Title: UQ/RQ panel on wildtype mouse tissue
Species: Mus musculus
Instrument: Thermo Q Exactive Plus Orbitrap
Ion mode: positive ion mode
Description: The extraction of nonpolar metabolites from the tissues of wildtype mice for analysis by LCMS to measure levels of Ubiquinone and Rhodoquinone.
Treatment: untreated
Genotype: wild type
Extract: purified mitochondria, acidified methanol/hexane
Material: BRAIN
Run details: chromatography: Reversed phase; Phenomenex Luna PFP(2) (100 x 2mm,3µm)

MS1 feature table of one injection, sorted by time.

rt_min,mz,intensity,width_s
2.88,822.621,2.7e4,7
2.89,802.698,5.0e4,10
2.89,914.581,2.5e4,5
2.89,856.597,4.7e4,7
2.90,828.540,2.9e4,6
2.90,804.560,2.4e4,3
2.90,742.574,2.3e4,5
2.90,830.577,3.3e4,3
2.90,957.521,2.6e4,14
2.90,922.726,3.0e4,5
2.90,671.532,3.0e4,3
2.90,872.711,2.4e4,50
2.90,800.563,3.2e4,1
2.90,737.587,2.8e4,14
2.90,833.590,2.4e4,2
2.91,837.665,3.7e4,4
2.91,834.235,2.9e4,3
2.91,862.626,2.4e4,24
2.91,923.720,2.3e4,5
2.92,830.557,4.0e4,2
2.92,802.681,5.0e4,2
2.92,816.574,4.2e4,5
2.92,834.260,3.0e4,2
2.92,828.559,2.5e4,2
2.93,925.508,5.1e4,71
2.93,931.580,2.5e4,1
2.93,834.236,2.4e4,2
2.94,771.579,4.0e4,4
2.94,881.609,3.7e4,14
2.94,800.536,2.8e4,24
2.95,891.594,3.3e4,6
2.97,860.518,3.3e4,59
2.98,927.528,2.8e4,15
2.98,957.516,2.4e4,3
2.98,828.542,2.3e4,8
2.99,771.567,3.2e4,1
2.99,957.525,2.8e4,13
2.99,943.486,2.5e4,62
3.00,834.257,3.3e4,18
3.00,830.578,2.3e4,6
3.04,931.515,2.4e4,8
3.05,830.556,2.6e4,19
3.08,903.592,2.2e4,11
3.11,802.683,4.9e4,4
3.12,688.197,2.3e4,68
3.14,774.533,3.8e4,5
3.14,864.553,2.6e4,36
3.15,858.511,3.8e4,35
3.16,785.608,3.2e4,36
3.17,891.593,2.6e4,19
3.17,740.537,2.4e4,5
3.17,828.560,2.3e4,9
3.19,886.541,3.4e4,69
3.19,957.515,2.3e4,3
3.21,881.612,3.6e4,40
3.21,774.552,3.5e4,20
3.24,764.518,2.3e4,36
3.25,740.527,2.5e4,15
3.38,927.533,2.4e4,17
3.41,772.600,2.4e4,39
3.42,775.539,2.4e4,12
3.43,876.547,4.0e4,6
3.45,931.532,2.5e4,9
3.45,740.533,2.4e4,27
3.53,878.569,2.6e4,12
3.60,774.552,3.4e4,9
3.62,784.505,2.5e4,6
3.71,796.578,3.0e4,7
3.72,864.550,2.3e4,12
3.73,759.222,9.4e4,218
3.73,834.257,3.5e4,36
3.75,931.512,2.4e4,6
3.75,927.524,2.3e4,7
3.76,903.589,2.4e4,17
3.80,839.540,4.9e4,69
3.80,858.511,3.9e4,45
3.80,883.510,2.8e4,39
3.84,816.573,3.4e4,43
3.85,606.550,3.1e4,75
3.88,881.609,3.7e4,18
3.89,601.524,4.3e4,53
3.89,655.566,3.0e4,39
3.89,891.594,2.8e4,29
3.89,717.538,2.3e4,3
3.90,840.549,9.7e4,8
3.91,623.507,6.3e4,132
3.91,902.564,5.1e4,82
3.91,876.552,5.0e4,78
3.91,708.497,4.4e4,17
3.92,605.546,8.0e4,206
3.92,878.569,4.2e4,6
3.92,689.504,2.9e4,6
3.93,886.555,3.1e4,8
3.93,805.565,3.1e4,5
3.94,675.570,6.8e4,3
3.94,896.710,6.1e4,5
3.94,827.707,4.0e4,7
3.94,860.609,3.6e4,3
3.94,624.508,3.3e4,18
3.94,726.544,2.9e4,9
3.94,892.664,2.8e4,5
3.94,841.706,2.5e4,9
3.95,848.633,9.4e4,15
3.95,823.644,7.9e4,8
3.95,854.572,7.7e4,12
3.95,722.615,6.8e4,4
3.95,882.595,5.9e4,10
3.95,974.759,4.9e4,4
3.95,724.528,4.6e4,21
3.95,773.635,4.5e4,7
3.95,914.770,4.3e4,8
3.95,876.541,3.8e4,5
3.95,830.710,3.6e4,10
3.95,867.658,2.5e4,5
3.95,940.762,2.4e4,8
3.95,894.684,2.4e4,6
3.95,882.735,2.4e4,7
3.95,938.746,2.4e4,12
3.95,915.760,2.3e4,4
3.96,912.741,8.7e4,10
3.96,772.602,8.5e4,10
3.96,948.742,8.5e4,6
3.96,798.549,6.3e4,4
3.96,854.563,6.2e4,4
3.96,804.566,5.6e4,7
3.96,866.675,4.4e4,12
3.96,654.557,3.3e4,28
3.96,799.662,2.7e4,10
3.96,845.547,2.5e4,20
3.97,824.615,7.6e4,11
3.97,826.557,4.9e4,15
3.97,833.715,4.5e4,12
3.97,920.711,4.1e4,4
3.97,829.709,4.0e4,12
3.97,901.584,3.7e4,3
3.97,626.524,3.5e4,17
3.97,601.518,3.1e4,4
3.97,844.526,2.5e4,10
3.98,884.553,5.9e4,10
3.98,908.608,3.6e4,4
3.98,717.547,2.5e4,6
3.99,840.529,1.0e5,5
3.99,725.526,2.8e4,22
4.00,839.530,7.3e4,6
4.00,695.503,6.6e4,5
4.00,880.604,5.1e4,4
4.00,667.483,2.3e4,3
4.01,839.641,7.7e4,2
4.01,764.502,5.3e4,4
4.01,974.770,2.8e4,3
4.01,617.384,2.3e4,10
4.02,706.550,4.8e4,11
4.02,665.463,4.2e4,8
4.02,849.636,3.9e4,5
4.02,601.433,3.9e4,4
4.02,827.690,3.5e4,7
4.03,876.720,5.2e4,4
4.03,636.470,3.2e4,4
4.03,892.678,3.0e4,14
4.03,850.628,2.4e4,6
4.04,626.522,3.0e4,4
4.05,740.523,6.2e4,6
4.05,639.396,3.0e4,11
4.05,643.513,2.7e4,7
4.06,838.643,9.5e4,7
4.07,635.460,7.4e4,7
4.07,938.454,3.4e4,9
4.07,855.589,3.4e4,9
4.07,840.661,2.8e4,6
4.08,765.516,2.7e4,7
4.09,699.537,3.3e4,3
4.09,711.498,2.7e4,6
4.09,669.409,2.5e4,6
4.10,849.643,3.0e4,8
4.10,710.488,2.8e4,4
4.10,657.542,2.3e4,4
4.11,635.467,9.4e4,6
4.11,600.470,9.3e4,25
4.11,623.450,5.0e4,8
4.11,667.472,3.9e4,11
4.11,604.379,3.2e4,7
4.11,890.655,3.2e4,7
4.11,826.592,2.4e4,6
4.12,688.516,1.0e5,15
4.12,658.504,1.0e5,16
4.12,610.619,1.0e5,14
4.12,616.466,7.5e4,18
4.12,645.478,6.2e4,11
4.12,694.535,4.4e4,6
4.12,868.666,3.6e4,8
4.12,645.967,3.2e4,15
4.12,638.654,3.2e4,9
4.12,675.499,2.6e4,9
4.12,748.517,2.6e4,5
4.12,799.557,2.5e4,3
4.12,667.982,2.4e4,9
4.13,676.411,9.4e4,6
4.13,601.442,8.0e4,8
4.13,659.495,7.3e4,12
4.13,878.499,7.1e4,8
